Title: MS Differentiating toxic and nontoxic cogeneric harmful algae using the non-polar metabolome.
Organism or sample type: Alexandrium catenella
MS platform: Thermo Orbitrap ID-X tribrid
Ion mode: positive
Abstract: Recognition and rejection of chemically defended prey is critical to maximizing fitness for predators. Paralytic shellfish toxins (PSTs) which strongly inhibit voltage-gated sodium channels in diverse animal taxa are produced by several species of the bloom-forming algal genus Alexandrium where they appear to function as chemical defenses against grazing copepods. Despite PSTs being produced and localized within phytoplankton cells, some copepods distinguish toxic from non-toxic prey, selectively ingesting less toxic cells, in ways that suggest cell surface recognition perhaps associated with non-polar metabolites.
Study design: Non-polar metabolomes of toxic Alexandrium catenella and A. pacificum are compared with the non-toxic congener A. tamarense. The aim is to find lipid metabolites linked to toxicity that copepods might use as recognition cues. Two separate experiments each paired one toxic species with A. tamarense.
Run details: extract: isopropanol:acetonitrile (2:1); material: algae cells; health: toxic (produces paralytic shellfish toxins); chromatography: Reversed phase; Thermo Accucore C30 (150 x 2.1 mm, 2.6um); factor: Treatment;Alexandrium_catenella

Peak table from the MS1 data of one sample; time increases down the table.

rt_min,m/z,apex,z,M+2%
7.41,924.802,1.9e6,-,-
7.41,1644.124,9.8e5,1,97
7.41,845.663,7.6e5,-,-
7.41,836.734,6.7e5,-,-
7.41,911.654,5.7e5,1,-
7.41,1662.369,4.4e5,-,-
7.42,910.786,3.7e6,1,20
7.42,1505.015,2.6e6,1,45
7.42,173.449,7.5e5,-,-
7.42,1768.367,6.9e5,1,-
7.42,957.795,6.9e5,-,-
7.42,932.771,6.8e5,1,-
7.42,1468.062,4.7e5,-,-
7.42,889.768,4.0e5,-,-
7.42,868.721,3.9e5,-,-
7.43,938.782,1.7e6,-,-
7.43,946.786,1.6e6,1,-
7.43,1712.385,8.9e5,-,-
7.43,1405.111,8.7e5,-,-
7.43,862.750,8.3e5,-,-
7.43,931.750,5.7e5,-,-
7.44,1787.411,4.5e6,1,108
7.44,1763.411,3.5e6,1,65
7.44,1761.396,1.7e6,1,-
7.44,1216.386,1.4e6,1,71
7.44,981.765,1.3e6,-,-
7.44,1819.387,1.2e6,1,36
7.44,1307.015,1.1e6,1,70
7.44,1377.383,7.6e5,1,86
7.44,1845.400,6.5e5,-,-
7.44,1531.081,4.5e5,-,-
7.45,173.448,1.9e6,-,-
7.45,1868.400,1.2e6,1,77
7.45,1817.373,8.9e5,-,-
7.45,712.645,8.8e5,1,-
7.45,595.472,6.9e5,-,-
7.46,997.805,2.4e6,-,-
7.46,852.708,2.2e6,1,-
7.46,1785.397,1.6e6,1,-
7.46,982.786,1.2e6,1,-
7.46,1406.114,9.6e5,1,-
7.46,1380.381,8.9e5,-,-
7.46,1890.463,6.9e5,1,-
7.46,1842.382,6.4e5,1,-
7.46,1711.380,4.5e5,-,-
7.47,928.739,3.7e6,1,20
7.47,996.801,2.3e6,-,-
7.47,1393.121,1.0e6,1,-
7.47,956.791,1.0e6,-,-
7.47,1851.295,6.9e5,-,-
7.47,1034.839,6.9e5,1,-
7.47,902.723,3.4e6,1,-
7.47,892.797,3.0e6,1,20
7.47,893.663,2.3e6,-,-
7.47,826.692,2.3e6,1,-
7.47,1430.046,1.3e6,1,44
7.47,866.781,1.1e6,1,-
7.47,961.668,8.6e5,1,-
7.47,1713.392,6.3e5,-,-
7.47,876.708,6.0e5,-,-
7.48,1544.093,2.8e6,1,46
7.48,815.547,2.0e6,1,-
7.48,1018.785,1.7e6,1,-
7.48,1737.397,1.2e6,1,90
7.48,1743.356,8.2e5,-,-
7.48,1844.393,7.7e5,-,-
7.48,870.755,7.7e5,-,-
7.48,1571.993,7.0e5,1,-
7.49,808.739,1.3e6,-,-
7.49,1036.833,1.2e6,-,-
7.49,1050.849,8.8e5,1,-
7.49,1431.000,6.9e5,1,-
7.49,834.755,6.8e5,-,-
7.49,902.652,5.4e5,-,-
7.49,1409.940,4.2e5,1,-
7.50,738.661,3.5e6,1,19
7.50,819.648,3.1e6,1,18
7.50,1068.802,2.7e6,1,-
7.50,764.677,2.7e6,1,-
7.50,842.724,2.2e6,1,-
7.50,1062.849,2.2e6,1,31
7.50,776.677,1.9e6,1,-
7.50,894.666,1.3e6,-,-
7.50,997.726,1.2e6,1,-
7.50,1076.864,1.2e6,1,25
7.50,1021.804,7.0e5,-,-
7.50,1578.163,6.1e5,-,-
7.50,971.710,5.4e5,-,-
7.50,951.806,3.8e5,-,-
7.51,478.389,4.0e6,1,-
7.51,492.405,1.6e6,-,-
7.51,458.420,5.9e5,-,-
7.51,1737.499,4.2e5,-,-
7.52,734.588,1.3e6,1,-
7.52,1407.138,7.6e5,1,44
7.53,897.695,3.3e6,1,24
7.53,871.679,2.4e6,1,16
7.53,920.771,1.9e6,1,-
7.53,836.750,1.8e6,1,-
7.53,937.870,1.0e6,1,-
7.53,949.805,5.7e5,-,-
7.53,940.797,5.3e5,-,-
7.53,910.750,4.2e5,-,-
7.54,878.724,3.1e6,1,25
7.54,960.859,2.5e6,1,35
7.54,951.820,2.4e6,-,-
7.54,936.766,1.8e6,1,-
7.54,974.875,1.3e6,1,23
7.54,923.854,1.3e6,1,-
7.54,969.764,1.1e6,-,-
7.54,1817.456,1.0e6,1,-
7.54,934.844,1.0e6,1,-
7.54,895.737,6.0e5,-,-
7.54,948.859,5.8e5,1,-
7.54,896.740,5.8e5,-,-
7.54,1796.397,4.6e5,1,-
7.54,911.754,4.0e5,-,-
7.54,1847.418,3.8e5,-,-
7.55,921.694,4.0e6,1,23
7.55,970.786,2.3e6,1,24
7.55,1444.062,1.9e6,1,54
7.55,954.755,1.3e6,1,-
7.55,1841.459,1.2e6,1,75
7.55,1792.447,1.1e6,1,-
7.55,1868.478,1.1e6,1,-
7.55,1044.802,7.7e5,-,-
7.55,1495.471,5.8e5,-,-
7.55,1471.081,5.8e5,-,-
7.55,1721.371,5.7e5,-,-
7.55,1591.174,4.9e5,1,-
7.55,963.684,4.3e5,-,-
7.56,1451.402,1.4e6,1,-
7.56,1290.406,1.3e6,1,67
7.57,864.765,3.5e6,1,-
7.57,980.770,2.1e6,1,-
7.57,1771.387,8.9e5,-,-
7.57,847.758,6.7e5,-,-
7.57,838.751,5.9e5,1,-
7.57,870.776,5.5e5,-,-
7.57,1719.355,4.9e5,-,-
7.57,1696.359,4.8e5,-,-
7.58,795.648,3.4e6,1,16
7.58,1739.413,1.6e6,1,99
7.58,1713.398,1.2e6,1,-
7.58,896.791,1.0e6,1,-
7.58,1744.368,7.2e5,1,91
7.58,1563.350,6.5e5,1,-
7.58,1694.352,6.0e5,-,-
7.58,1470.077,5.5e5,-,-
7.58,1538.185,5.4e5,1,-
7.58,1668.337,2.8e6,1,71
7.58,818.724,2.2e6,1,28
7.58,1588.354,1.8e6,1,-
7.58,1618.321,1.4e6,1,76
7.58,930.755,4.8e5,1,-
7.59,1637.366,4.5e6,1,89
7.59,896.770,3.3e6,1,-
7.59,1689.397,2.7e6,1,71
7.59,1020.823,1.6e6,1,-
7.59,1642.321,1.3e6,1,94
7.59,882.755,1.2e6,1,-
7.59,1046.838,1.2e6,1,-
7.59,898.750,1.1e6,1,-
7.59,846.754,1.1e6,-,-
7.59,861.637,1.1e6,-,-
7.59,495.441,1.1e6,1,-
7.59,881.734,1.0e6,1,-
7.59,1587.350,9.9e5,-,-
7.59,869.723,9.8e5,1,-
7.59,938.781,7.4e5,-,-
7.59,595.472,6.5e5,-,-
7.59,913.650,5.7e5,-,-
7.59,923.790,5.1e5,-,-
7.59,549.488,5.1e5,-,-
7.59,1612.354,5.0e5,-,-
7.60,950.817,3.3e6,-,-
7.60,828.708,2.1e6,1,24
7.60,802.692,1.2e6,1,-
7.60,995.790,9.7e5,-,-
7.60,914.655,5.9e5,-,-
7.60,823.682,3.9e5,-,-
7.61,752.677,2.4e6,1,-
7.61,726.661,1.4e6,1,-
7.61,1695.356,8.8e5,-,-
7.62,1765.428,2.2e6,1,105
7.62,1715.412,2.0e6,1,-
7.62,900.744,1.4e6,1,-
7.62,832.697,9.9e5,1,-
7.62,1770.384,8.4e5,-,-
7.62,1720.367,7.1e5,-,-
7.62,939.785,5.7e5,-,-
7.62,822.755,5.4e5,-,-
7.63,894.812,9.1e5,1,-
7.63,823.823,7.0e5,1,-
7.63,1772.395,6.6e5,-,-
7.63,1796.399,6.4e5,1,-
7.64,1791.444,2.4e6,1,96
7.64,623.503,5.0e5,-,-
7.65,1843.475,3.2e6,1,73
7.65,1867.475,2.2e6,1,101
7.65,1899.450,1.1e6,1,-
7.65,736.718,9.8e5,1,-
7.65,922.783,8.2e5,-,-
7.65,1822.415,6.5e5,-,-
7.65,989.699,6.5e5,-,-
7.65,1848.431,6.0e5,1,-
7.65,1898.446,5.9e5,-,-
7.66,897.694,4.3e6,1,21
7.66,1893.491,4.1e6,1,86
7.66,996.801,3.8e6,1,29
7.66,1817.460,2.9e6,1,107
7.66,1919.506,2.0e6,1,109
7.66,920.771,1.7e6,-,-
7.66,995.781,1.6e6,-,-
7.66,1024.833,1.6e6,1,-
7.66,904.739,1.5e6,1,-
7.66,948.802,1.4e6,1,-
7.66,1742.431,1.4e6,-,-
7.66,910.807,9.0e5,1,-
7.66,984.801,7.6e5,-,-
7.66,963.684,6.7e5,-,-
7.66,1496.093,5.8e5,1,-
7.66,1010.817,5.5e5,-,-
7.67,937.805,4.0e6,1,-
7.67,1070.817,3.9e6,1,40
7.67,878.723,1.8e6,-,-
7.67,1133.857,1.5e6,-,-
7.67,1433.142,1.2e6,1,56
7.67,979.843,5.8e5,-,-
7.67,361.222,5.5e5,-,-
7.67,934.787,4.9e5,-,-
7.68,1768.447,2.4e6,-,-
7.68,772.649,2.1e6,1,-
7.68,1365.425,1.5e6,1,69
7.68,1364.424,1.1e6,-,-
7.68,1823.419,6.9e5,1,-
7.68,1020.801,6.3e5,-,-
7.68,1540.438,6.0e5,-,-
7.68,957.773,5.3e5,-,-
7.69,871.757,1.7e6,1,-
7.69,1525.421,1.3e6,1,-
7.69,1570.489,9.3e5,1,-
7.69,1696.368,5.3e5,-,-
7.69,1568.489,4.3e5,-,-
7.70,1572.124,3.3e6,1,61
7.70,821.663,2.9e6,1,15
7.70,778.692,1.8e6,1,-
7.70,1773.401,7.5e5,1,-
7.70,1722.384,6.7e5,-,-
7.70,1799.417,6.5e5,1,-
7.70,1646.352,5.8e5,1,-
7.70,854.723,2.9e6,1,-
7.70,1132.854,1.6e6,-,-
7.70,1433.015,1.5e6,1,49
7.70,1667.412,1.5e6,1,-
7.70,1641.397,1.3e6,1,-
7.70,872.761,7.5e5,-,-
7.70,1749.401,5.8e5,-,-
7.70,873.689,5.0e5,-,-
7.70,830.724,4.5e5,-,-
7.70,1698.378,4.1e5,-,-
7.71,880.739,2.6e6,1,-
7.71,1458.077,9.4e5,1,-
7.71,1616.385,4.9e5,-,-
7.72,923.710,3.4e6,1,-
7.72,1744.447,2.2e6,-,-
7.72,949.721,1.7e6,1,-
7.72,972.801,1.5e6,1,-
7.72,870.726,7.2e5,-,-
7.73,1845.489,3.0e6,-,-
7.73,946.807,2.1e6,1,-
7.73,920.791,1.5e6,1,-
7.73,953.800,5.8e5,-,-
7.74,1794.463,3.3e6,-,-
7.74,1971.537,2.2e6,1,99
7.74,1717.428,2.2e6,1,-
7.74,1691.413,1.7e6,1,-
7.74,959.782,6.1e5,-,-
7.74,1566.369,5.2e5,-,-
7.74,982.786,5.1e5,-,-
7.74,882.748,4.8e5,-,-
7.75,824.770,2.6e6,1,29
7.75,623.503,1.2e6,-,-
7.75,1875.450,9.3e5,-,-
7.75,1011.820,8.4e5,-,-
7.75,1950.478,8.1e5,1,99
7.75,956.771,6.0e5,-,-
7.76,1022.817,4.0e6,1,-
7.76,1024.833,3.6e6,1,-
7.76,1050.849,2.1e6,1,-
7.76,672.596,1.1e6,-,-
7.76,925.717,7.8e5,-,-
7.76,1146.849,5.3e5,-,-
7.76,1684.940,4.3e5,-,-
7.77,836.770,3.8e6,1,26
7.77,1846.494,3.0e6,1,-
7.77,850.786,2.3e6,1,-
7.77,173.449,2.2e6,-,-
7.77,1009.796,1.7e6,1,-
7.77,745.632,1.2e6,-,-
7.77,1924.462,1.2e6,1,58
7.77,1894.494,1.1e6,-,-
7.77,1851.302,6.0e5,-,-
7.77,796.739,5.3e5,-,-
7.78,999.741,4.0e6,1,26
7.78,1134.870,1.7e6,1,-
7.78,1010.817,8.3e5,-,-
7.78,771.648,7.1e5,-,-
7.78,495.441,6.8e5,-,-
7.78,1901.464,6.2e5,-,-
7.78,338.342,5.9e5,-,-
7.79,1743.444,2.3e6,-,-
7.79,1795.469,2.3e6,1,-
7.79,986.817,1.8e6,1,-
7.80,1819.475,4.5e6,1,108
7.80,1769.454,1.7e6,1,94
7.80,924.802,1.3e6,-,-
7.80,1438.443,1.1e6,1,-
7.81,896.770,3.9e6,1,-
7.81,1693.428,3.4e6,1,75
7.81,1719.443,2.9e6,1,85
7.81,1643.413,2.6e6,1,71
7.81,1617.398,1.9e6,1,67
7.81,875.701,1.6e6,-,-
7.81,1472.093,1.1e6,1,-
7.81,1825.433,1.1e6,1,-
7.81,1698.383,7.9e5,1,-
7.81,1567.381,7.5e5,1,-
7.81,372.319,4.6e5,-,-
7.81,872.752,1.4e6,-,-
7.81,821.742,1.2e6,-,-
7.81,1851.449,6.5e5,-,-
7.81,1622.353,6.1e5,1,100
7.81,1642.508,5.3e5,1,-
7.82,847.679,4.5e6,1,16
7.82,804.708,4.0e6,1,16
7.82,1600.440,1.5e6,1,91
7.82,1724.399,9.7e5,1,-
7.82,1599.440,9.2e5,-,-
7.82,1648.368,8.0e5,1,94
7.82,848.771,7.0e5,1,-
7.82,875.789,6.7e5,-,-
7.83,797.663,3.4e6,1,16
7.83,1090.880,2.6e6,1,39
7.83,1104.896,1.8e6,1,38
7.84,1025.757,1.7e6,1,29
7.84,1046.817,1.2e6,1,-
7.84,1049.836,8.5e5,-,-
7.84,764.574,4.1e5,-,-
7.85,478.389,4.0e6,1,-
7.85,492.405,1.7e6,1,-
7.85,1160.885,1.2e6,1,36
7.85,929.780,3.9e5,-,-
7.86,946.786,4.2e6,1,-
7.86,975.741,1.6e6,1,25
7.86,892.797,1.1e6,1,-
7.86,1080.895,1.1e6,1,-
7.86,866.781,1.0e6,1,-
7.86,1148.864,9.1e5,1,-
7.86,1002.760,5.9e5,-,-
7.86,977.836,5.8e5,-,-
7.86,458.421,5.4e5,-,-
7.86,1447.038,5.0e5,-,-
7.87,849.694,3.8e6,1,21
7.87,906.754,3.8e6,1,-
7.87,1040.864,3.1e6,1,31
7.87,1054.880,1.8e6,-,-
7.87,1066.880,1.6e6,1,35
7.87,1072.833,8.3e5,-,-
7.87,1676.394,6.5e5,-,-
7.87,1056.887,6.4e5,-,-
7.87,886.786,4.3e5,-,-
7.88,872.770,2.5e6,1,27
7.88,1726.412,1.4e6,1,83
7.88,823.679,1.4e6,1,-
7.88,900.801,1.2e6,1,-
7.89,1673.450,2.1e6,1,-
7.89,1776.431,1.9e6,-,-
7.89,1778.437,1.8e6,-,-
7.89,1847.506,1.4e6,1,88
7.89,1700.400,9.4e5,1,-
7.90,950.817,3.6e6,-,-
7.90,1645.428,3.1e6,-,-
7.90,901.716,2.3e6,-,-
7.90,173.449,2.0e6,-,-
7.90,935.781,1.5e6,1,-
7.91,1619.413,1.2e6,1,76
7.92,549.488,3.7e6,1,-
7.92,595.472,1.9e6,-,-
7.92,524.476,1.3e6,-,-
7.92,649.519,1.2e6,-,-
7.92,910.769,7.2e5,-,-
7.92,902.414,6.9e5,-,-
7.92,937.805,6.8e5,-,-
7.92,523.472,2.3e6,-,-
7.92,1693.428,2.3e6,1,-
7.92,173.448,2.1e6,-,-
7.92,877.729,1.2e6,-,-
7.92,822.736,8.1e5,-,-
7.93,951.820,2.6e6,-,-
